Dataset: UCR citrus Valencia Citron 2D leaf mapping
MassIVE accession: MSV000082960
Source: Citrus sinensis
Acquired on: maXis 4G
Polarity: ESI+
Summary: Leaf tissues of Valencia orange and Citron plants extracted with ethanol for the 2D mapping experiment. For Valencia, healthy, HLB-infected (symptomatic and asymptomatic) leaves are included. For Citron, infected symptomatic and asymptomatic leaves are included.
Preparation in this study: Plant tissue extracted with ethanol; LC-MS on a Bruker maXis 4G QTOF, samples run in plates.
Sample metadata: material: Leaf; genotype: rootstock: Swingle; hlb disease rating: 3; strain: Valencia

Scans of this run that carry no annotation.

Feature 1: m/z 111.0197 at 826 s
78.996:19.53
82.052:5.12
82.067:5.35
84.077:5.58
88.004:26.04
89.000:8.83
97.008:100.00
98.004:7.90
98.897:4.42
100.012:8.83
101.011:6.28
106.015:45.34
107.009:10.46
111.017:4.88

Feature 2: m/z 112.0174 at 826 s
79.998:7.59
88.003:52.54
88.975:8.99
89.002:27.81
92.917:11.24
97.009:75.59
98.007:60.11
100.010:13.21
102.957:6.74
106.013:100.00
107.013:25.56
109.019:10.96
110.015:7.03

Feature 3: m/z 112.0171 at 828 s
88.003:37.28
88.996:3.07
92.010:2.93
97.009:100.00
98.007:23.77
100.015:8.29
101.009:6.76
106.014:52.69
106.118:2.79
106.994:3.41
107.012:19.51
109.019:17.57
110.016:13.87
112.018:3.27

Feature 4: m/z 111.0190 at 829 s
78.999:21.68
83.999:16.78
88.003:88.75
88.998:25.87
92.901:16.78
93.956:13.99
97.011:78.28
98.007:86.70
100.012:44.06
101.011:37.06
105.937:29.37
106.015:100.00
107.012:21.68
109.016:20.97

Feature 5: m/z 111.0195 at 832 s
83.060:10.21
88.003:61.28
88.964:7.39
90.995:6.34
97.009:100.00
98.006:55.97
100.949:15.48
106.015:53.85
107.012:7.04
111.018:13.02

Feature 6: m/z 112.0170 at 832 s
83.060:5.41
88.005:12.47
89.002:7.06
92.005:8.23
97.009:100.00
98.004:13.65
100.012:14.36
101.010:6.35
106.014:75.78
107.013:33.89
108.008:9.88
109.020:13.42
110.015:11.77
112.018:14.59

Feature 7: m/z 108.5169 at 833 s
108.079:100.00

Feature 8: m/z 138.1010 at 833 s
80.948:8.76
110.059:7.30
121.048:7.30
121.074:7.67
138.103:100.00

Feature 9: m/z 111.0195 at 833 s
75.946:6.98
88.000:20.94
93.044:4.47
96.009:8.93
96.932:12.84
97.009:74.32
98.007:25.68
101.004:6.14
106.013:100.00
107.013:20.38
108.898:3.07
109.018:32.68

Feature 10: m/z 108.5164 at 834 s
93.047:100.00

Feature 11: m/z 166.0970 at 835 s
80.945:56.79
81.040:54.52
83.053:90.90
98.061:52.26
109.073:54.52
122.094:36.36
124.087:100.00
125.095:79.55
126.053:38.62
133.052:38.62
148.084:47.71

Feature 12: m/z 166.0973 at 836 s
80.946:9.13
83.058:9.13
97.069:9.59
107.963:16.89
109.078:21.45
110.079:10.04
122.093:13.70
124.086:100.00
125.079:33.78
126.052:7.76
147.094:9.13
148.082:9.13
150.092:9.13
166.094:61.21

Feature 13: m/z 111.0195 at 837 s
88.004:68.09
97.008:97.37
98.011:14.36
100.013:14.36
106.014:100.00
109.017:39.89
111.018:29.79

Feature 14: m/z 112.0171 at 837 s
86.058:5.95
88.004:30.59
89.002:32.57
97.009:100.00
98.006:26.34
100.010:17.29
101.009:12.46
105.007:5.10
105.911:9.35
105.936:4.25
105.996:9.06
106.013:45.34
107.014:14.16
109.015:35.69

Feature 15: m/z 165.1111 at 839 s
83.060:18.91
106.062:8.83
116.970:8.40
121.977:13.02
123.095:13.44
124.053:7.14
124.086:79.39
125.082:35.30
129.065:12.18
165.109:100.00

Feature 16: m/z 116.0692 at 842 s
74.935:6.38
92.942:9.39
110.959:6.71
116.070:100.00

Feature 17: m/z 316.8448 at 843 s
80.949:100.00
82.943:9.92
90.975:11.57
107.967:16.94
126.090:8.26
148.935:16.94
150.059:11.98
175.120:9.50
190.899:14.47
191.955:9.50
200.870:15.70
203.904:9.09
253.132:10.74
287.884:9.50

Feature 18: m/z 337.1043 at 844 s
80.946:4.58
82.944:9.67
90.975:4.32
124.037:5.85
140.105:5.09
140.904:4.58
158.969:5.85
184.885:3.82
188.083:6.36
198.859:7.12
252.969:3.05
268.815:4.83
335.217:5.60
337.106:100.00

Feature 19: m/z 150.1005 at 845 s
80.949:22.33
82.941:13.76
109.034:8.56
110.071:7.34
111.066:5.81
121.076:6.73
122.098:6.73
133.030:4.89
133.100:9.78
141.057:4.28
141.864:4.89
150.101:100.00

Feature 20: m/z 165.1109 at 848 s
80.947:26.93
83.060:12.57
106.050:13.17
119.973:28.13
122.086:14.36
123.075:13.77
123.090:34.71
124.086:100.00
125.082:11.97
137.074:11.37
138.066:14.36
145.957:9.58
148.087:47.30
149.080:13.17

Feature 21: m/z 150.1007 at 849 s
80.948:28.88
82.944:5.38
107.963:4.58
108.903:3.98
110.070:5.38
121.061:4.78
122.078:4.38
123.089:4.18
135.065:4.18
141.063:5.38
143.143:2.79
150.101:100.00

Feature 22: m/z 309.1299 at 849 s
80.948:36.28
82.944:19.36
85.100:9.27
90.977:20.17
98.093:14.51
123.078:9.68
140.902:9.68
174.935:8.47
188.139:9.68
208.909:10.49
243.044:16.53
249.258:11.29
307.191:11.29
309.127:100.00

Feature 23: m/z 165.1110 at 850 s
116.950:7.63
119.974:10.00
120.083:7.10
123.051:6.58
123.077:6.58
123.094:6.32
124.072:7.37
124.998:7.63
125.079:19.74
125.983:8.42
135.101:6.58
148.090:9.47
149.081:6.05
165.112:100.00

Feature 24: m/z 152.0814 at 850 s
82.947:14.82
96.042:17.99
110.080:10.59
124.085:24.88
125.115:22.76
136.063:13.23
137.091:7.94
152.084:100.00

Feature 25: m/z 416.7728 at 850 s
80.947:100.00
82.945:10.93
90.978:25.51
133.970:10.12
190.904:23.89
216.918:16.60
232.118:10.12
248.858:19.43
284.812:16.20
299.126:10.12
300.077:10.53
353.923:12.95
363.257:10.93
381.323:10.53

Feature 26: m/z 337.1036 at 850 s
80.943:7.07
83.019:8.36
107.973:10.61
121.102:6.11
190.880:8.04
208.887:6.43
216.917:10.61
218.925:7.40
226.935:6.43
236.131:5.47
252.868:6.11
278.113:9.33
308.097:7.07
337.099:100.00

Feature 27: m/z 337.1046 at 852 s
80.945:7.92
112.035:9.58
133.977:7.50
136.004:10.42
140.072:9.58
142.061:12.08
157.075:10.42
184.889:10.83
195.058:11.66
209.049:15.42
242.844:7.09
245.098:8.33
335.177:14.17
337.104:100.00

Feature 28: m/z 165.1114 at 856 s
80.948:12.37
83.064:8.00
97.079:10.18
99.092:8.00
107.058:8.73
112.052:9.09
119.974:6.18
123.055:13.45
124.085:62.16
125.081:22.55
126.073:28.37
147.925:9.45
149.071:8.36
165.111:100.00

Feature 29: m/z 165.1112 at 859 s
84.030:10.17
119.053:8.90
119.975:16.53
120.080:10.60
122.073:13.98
124.085:67.77
125.089:13.98
136.092:8.90
137.089:9.32
141.076:10.17
147.019:12.29
148.088:25.42
149.101:10.60
165.114:100.00

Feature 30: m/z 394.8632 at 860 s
90.976:86.67
123.940:10.00
158.961:25.71
188.906:12.85
190.974:16.19
212.099:11.43
216.920:10.95
218.933:9.52
225.871:13.33
226.952:100.00
244.954:10.00
290.877:11.43
301.949:11.43
355.951:10.95
